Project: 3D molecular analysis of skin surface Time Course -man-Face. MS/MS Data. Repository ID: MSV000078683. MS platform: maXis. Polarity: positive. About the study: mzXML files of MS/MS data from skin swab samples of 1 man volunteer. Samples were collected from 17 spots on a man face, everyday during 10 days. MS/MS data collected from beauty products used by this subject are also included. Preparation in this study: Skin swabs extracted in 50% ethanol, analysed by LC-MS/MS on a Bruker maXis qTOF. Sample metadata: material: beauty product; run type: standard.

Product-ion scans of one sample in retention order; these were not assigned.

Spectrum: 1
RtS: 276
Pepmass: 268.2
MZ: [268.2, 230.4, 180.9, 268.2, 251.2, 172.8, 206.9, 266.2, 266.2, 188.0]
int: [100, 42, 39, 38, 36, 33, 33, 33, 32, 30]

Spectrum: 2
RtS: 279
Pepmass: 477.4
MZ: [250.2, 360.0, 123.1, 398.2, 477.3, 251.2, 337.1, 477.8, 432.0, 474.5]
int: [100, 15, 15, 13, 12, 12, 11, 11, 10, 9]

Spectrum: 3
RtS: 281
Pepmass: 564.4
MZ: [250.2, 337.1, 545.5, 335.2, 310.9, 251.2, 338.1, 470.8, 294.9, 204.9]
int: [100, 50, 35, 32, 30, 28, 28, 28, 24, 24]

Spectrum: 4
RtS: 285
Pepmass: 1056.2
MZ: [944.0, 1000.0, 845.2, 203.1, 135.0, 881.3, 971.4, 891.8, 946.1, 283.2]
int: [100, 66, 58, 50, 49, 45, 44, 42, 40, 39]

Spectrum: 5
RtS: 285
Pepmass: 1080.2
MZ: [157.1, 158.1, 911.1, 509.0, 944.0, 898.0, 1062.5, 558.8, 734.4, 159.1]
int: [100, 41, 40, 38, 38, 36, 35, 34, 34, 33]

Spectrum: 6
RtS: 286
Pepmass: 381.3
MZ: [381.2, 324.3, 355.8, 337.9, 331.2, 313.2, 248.9, 278.2, 319.8, 190.4]
int: [100, 21, 18, 14, 13, 12, 11, 11, 11, 10]

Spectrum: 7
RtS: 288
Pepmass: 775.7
MZ: [707.6, 365.3, 775.5, 262.2, 708.6, 240.2, 126.1, 307.3, 366.3, 424.2]
int: [100, 66, 53, 53, 45, 41, 32, 29, 22, 20]

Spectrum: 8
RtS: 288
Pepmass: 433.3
MZ: [365.3, 240.2, 207.1, 252.4, 104.3, 356.2, 240.3, 262.2, 326.5, 368.1]
int: [100, 15, 14, 13, 13, 12, 11, 11, 11, 11]

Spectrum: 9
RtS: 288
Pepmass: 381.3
MZ: [381.2, 179.0, 381.4, 324.2, 381.3, 323.2, 337.9, 203.8, 381.6, 339.9]
int: [100, 19, 19, 18, 18, 17, 17, 14, 14, 13]

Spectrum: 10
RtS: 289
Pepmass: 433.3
MZ: [365.3, 366.3, 285.0, 365.3, 126.1, 154.4, 307.3, 117.2, 165.0, 227.0]
int: [100, 64, 16, 16, 15, 15, 14, 14, 14, 14]

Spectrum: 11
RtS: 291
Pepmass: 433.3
MZ: [365.3, 366.3, 240.2, 325.0, 433.2, 126.1, 315.2, 294.2, 308.3, 218.9]
int: [100, 31, 26, 19, 19, 17, 17, 16, 16, 13]

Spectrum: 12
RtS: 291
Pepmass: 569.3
MZ: [365.3, 434.3, 366.3, 297.1, 569.3, 218.9, 277.8, 520.1, 229.1, 318.9]
int: [100, 44, 42, 33, 30, 29, 25, 24, 19, 5]

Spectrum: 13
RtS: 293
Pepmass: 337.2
MZ: [337.1, 334.2, 114.1, 337.2, 311.1, 336.9, 337.3, 292.2, 337.1, 300.9]
int: [100, 20, 19, 18, 17, 17, 17, 16, 15, 14]

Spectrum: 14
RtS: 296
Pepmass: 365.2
MZ: [365.1, 365.3, 297.1, 362.2, 159.0, 342.2, 126.0, 343.9, 263.2, 283.1]
int: [100, 88, 22, 17, 17, 17, 16, 15, 15, 15]

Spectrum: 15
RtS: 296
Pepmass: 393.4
MZ: [393.3, 227.1, 350.9, 393.2, 391.3, 393.3, 351.3, 352.7]
int: [100, 44, 43, 38, 33, 30, 28, 5]

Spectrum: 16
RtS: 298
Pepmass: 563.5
MZ: [563.4, 324.1, 245.1, 284.9, 469.3, 487.3, 362.9, 537.1, 477.8, 175.1]
int: [100, 19, 18, 17, 14, 13, 13, 13, 13, 11]

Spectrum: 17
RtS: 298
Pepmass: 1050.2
MZ: [944.0, 191.7, 773.0, 976.5, 939.1, 620.8, 660.8, 939.8, 997.9, 665.8]
int: [100, 60, 48, 45, 43, 36, 36, 36, 36, 34]

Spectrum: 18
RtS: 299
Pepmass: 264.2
MZ: [264.2, 178.7, 90.5, 123.5, 262.2, 247.1, 154.1, 164.3, 207.1, 197.0]
int: [100, 27, 26, 20, 20, 19, 17, 16, 14, 7]

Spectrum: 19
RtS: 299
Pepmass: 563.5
MZ: [563.4, 337.1, 356.9, 359.9, 294.9, 429.1, 544.0, 485.3, 230.0, 288.9]
int: [100, 39, 38, 34, 32, 31, 31, 26, 24, 24]

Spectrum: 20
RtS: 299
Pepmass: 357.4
MZ: [254.2, 288.9, 255.3, 288.1, 355.3, 313.1, 357.2, 124.0, 355.3, 317.2]
int: [100, 35, 32, 30, 30, 28, 28, 28, 26, 22]

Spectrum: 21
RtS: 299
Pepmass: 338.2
MZ: [100.5, 317.7, 264.2, 336.2, 141.5, 145.0, 338.1, 334.5, 96.6, 290.2]
int: [100, 91, 90, 69, 59, 53, 48, 31, 28, 21]

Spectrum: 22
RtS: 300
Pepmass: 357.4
MZ: [254.2, 153.4, 355.3, 288.9, 301.9, 227.0, 255.3, 266.3, 228.9, 85.9]
int: [100, 28, 20, 15, 15, 14, 14, 14, 12, 6]

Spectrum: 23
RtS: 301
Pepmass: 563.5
MZ: [563.4, 320.2, 533.0, 339.9, 83.6, 430.9, 372.8, 321.2, 217.0, 445.9]
int: [100, 41, 38, 33, 31, 30, 30, 28, 26, 26]

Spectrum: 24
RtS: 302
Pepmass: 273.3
MZ: [216.9, 208.2, 180.9, 273.1, 203.0, 273.3, 158.0, 259.2, 77.3, 217.2]
int: [100, 98, 95, 88, 73, 71, 68, 41, 29, 27]

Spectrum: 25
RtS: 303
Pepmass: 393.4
MZ: [393.3, 327.2, 393.2, 351.1, 217.1, 125.1, 354.1, 168.0, 87.0, 149.0]
int: [100, 46, 43, 31, 26, 24, 24, 23, 23, 22]

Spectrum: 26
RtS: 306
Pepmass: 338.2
MZ: [338.1, 303.7, 290.2, 135.0, 269.3, 335.3, 319.1, 277.2, 149.4, 183.2]
int: [100, 60, 53, 49, 46, 44, 38, 36, 35, 35]

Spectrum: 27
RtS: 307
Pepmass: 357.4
MZ: [254.3, 255.3, 282.0, 288.9, 254.2, 355.3, 357.3, 338.9, 134.2, 305.8]
int: [100, 57, 47, 46, 45, 42, 38, 35, 32, 22]

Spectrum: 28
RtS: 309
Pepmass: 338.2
MZ: [338.1, 338.3, 127.1, 336.2, 293.0, 111.0, 335.6, 337.9, 175.1, 295.1]
int: [100, 92, 90, 86, 65, 61, 61, 61, 59, 33]

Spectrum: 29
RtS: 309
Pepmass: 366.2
MZ: [366.1, 297.1, 366.3, 341.1, 309.2, 364.2, 187.2]
int: [100, 92, 92, 66, 64, 51, 10]

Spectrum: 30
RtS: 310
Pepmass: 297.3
MZ: [297.2, 257.2, 109.1, 279.2, 170.1, 264.1, 275.3, 227.0, 295.2, 297.2]
int: [100, 86, 56, 48, 47, 47, 46, 45, 44, 43]
